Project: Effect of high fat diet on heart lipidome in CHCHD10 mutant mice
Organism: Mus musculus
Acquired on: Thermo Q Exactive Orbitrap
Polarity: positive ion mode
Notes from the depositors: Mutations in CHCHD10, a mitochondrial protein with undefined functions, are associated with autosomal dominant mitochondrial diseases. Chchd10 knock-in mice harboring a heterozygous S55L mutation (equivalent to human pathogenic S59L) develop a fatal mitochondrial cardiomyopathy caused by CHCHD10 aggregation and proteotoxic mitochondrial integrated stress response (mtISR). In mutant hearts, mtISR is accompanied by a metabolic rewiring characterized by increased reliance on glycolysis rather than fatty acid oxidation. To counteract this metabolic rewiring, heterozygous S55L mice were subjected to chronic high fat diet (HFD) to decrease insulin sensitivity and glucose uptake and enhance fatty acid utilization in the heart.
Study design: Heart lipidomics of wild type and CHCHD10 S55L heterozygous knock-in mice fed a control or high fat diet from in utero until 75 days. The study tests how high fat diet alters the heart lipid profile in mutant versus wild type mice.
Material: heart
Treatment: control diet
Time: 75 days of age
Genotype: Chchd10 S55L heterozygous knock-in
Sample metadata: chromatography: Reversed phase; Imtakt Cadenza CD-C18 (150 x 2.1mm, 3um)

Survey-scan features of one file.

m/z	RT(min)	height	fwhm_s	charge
563.4639	20.25	1.7e6	8	1
655.4692	20.25	1.6e6	10	1
662.9476	20.25	4.9e5	44	-
361.2729	20.25	3.6e5	7	-
665.5105	20.27	5.9e6	9	1
756.6330	20.27	5.7e6	9	1
794.6411	20.27	3.3e6	13	-
681.4839	20.27	2.9e6	13	1
643.5284	20.27	2.6e6	9	1
814.6843	20.27	2.5e6	9	1
868.6681	20.27	1.8e6	12	1
738.6226	20.27	1.8e6	9	1
285.2418	20.27	1.6e6	11	1
822.6411	20.27	1.6e6	9	-
1006.8121	20.27	5.1e5	6	1
1131.7552	20.27	3.0e5	8	-
838.5608	20.27	3.0e5	13	-
605.4534	20.29	2.7e6	11	1
750.5582	20.29	1.9e6	36	1
808.6658	20.29	7.6e5	11	-
860.6834	20.29	7.5e5	8	-
802.6928	20.29	6.9e5	6	-
625.5185	20.29	6.6e5	9	1
870.6194	20.29	5.5e5	8	-
387.2887	20.29	5.1e5	5	-
1155.9697	20.29	3.7e5	6	1
536.1647	20.29	3.6e5	11	-
718.5725	20.29	3.6e5	20	-
909.5896	20.29	3.5e5	8	-
830.6041	20.31	2.8e6	9	1
825.6844	20.31	2.7e6	11	1
1171.7533	20.31	1.6e6	12	1
567.4973	20.31	1.0e6	11	1
576.5707	20.31	3.3e5	8	-
756.5887	20.33	2.8e6	11	1
691.5260	20.33	2.3e6	13	1
697.3646	20.33	1.4e6	11	1
707.5006	20.33	6.8e5	18	1
922.2895	20.33	6.4e5	6	1
736.5864	20.33	4.8e5	12	-
696.5758	20.33	2.8e5	15	-
311.2574	20.35	3.7e6	11	1
631.5653	20.35	8.6e5	12	1
669.5434	20.35	8.0e5	14	1
1181.9847	20.35	4.6e5	6	-
856.6674	20.35	3.4e5	8	-
847.6674	20.35	3.4e5	12	-
782.6474	20.37	7.5e5	14	1
627.5335	20.37	3.3e5	25	-
850.6666	20.39	3.4e6	12	1
826.5707	20.40	4.8e6	11	1
916.6776	20.40	2.3e6	9	1
855.6634	20.40	8.2e5	18	-
742.5739	20.40	7.2e5	11	1
842.5421	20.40	4.2e5	6	1
810.5368	20.40	3.3e5	9	-
817.5517	20.40	3.0e5	18	-
770.6028	20.42	1.8e6	9	1
824.5551	20.42	9.2e5	11	1
818.5417	20.42	4.9e5	8	-
876.6834	20.42	4.6e5	11	1
848.5534	20.42	4.6e5	9	-
906.6262	20.42	3.5e5	11	-
570.5272	20.42	2.8e5	7	-
869.6717	20.44	5.9e5	9	-
914.7225	20.44	4.0e5	8	1
824.6514	20.46	5.6e6	11	1
890.6622	20.46	3.4e6	9	1
848.6144	20.46	4.7e5	9	-
797.6228	20.46	4.6e5	5	-
392.2874	20.46	2.7e5	42	-
1181.0380	20.48	5.1e6	7	1
604.5061	20.48	2.3e6	8	1
667.6696	20.48	1.1e6	9	1
888.6446	20.48	8.9e5	8	1
624.6027	20.48	6.2e5	8	1
683.4834	20.48	4.6e5	7	-
553.3892	20.48	4.2e5	18	-
1132.0930	20.48	3.8e5	5	1
846.6323	20.48	3.3e5	7	-
895.5739	20.48	3.1e5	16	-
264.2679	20.48	2.9e5	7	-
593.5134	20.50	3.2e6	9	1
1154.0748	20.50	1.7e6	7	1
653.6539	20.50	9.3e5	9	1
738.5789	20.50	3.4e5	8	-
844.5802	20.52	1.8e6	9	1
652.5859	20.52	9.6e5	8	1
530.5291	20.52	8.5e5	9	1
715.5872	20.52	4.5e5	19	-
639.6366	20.52	4.2e5	6	-
685.5797	20.52	3.3e5	8	-
664.5887	20.54	2.2e6	9	1
550.6277	20.54	1.5e6	12	1
263.2365	20.54	6.6e5	11	-
700.4724	20.54	5.9e5	9	1
692.6174	20.54	5.6e5	8	1
652.6704	20.54	4.2e5	6	-
700.5713	20.54	4.0e5	11	-
737.0578	20.54	3.5e5	9	-
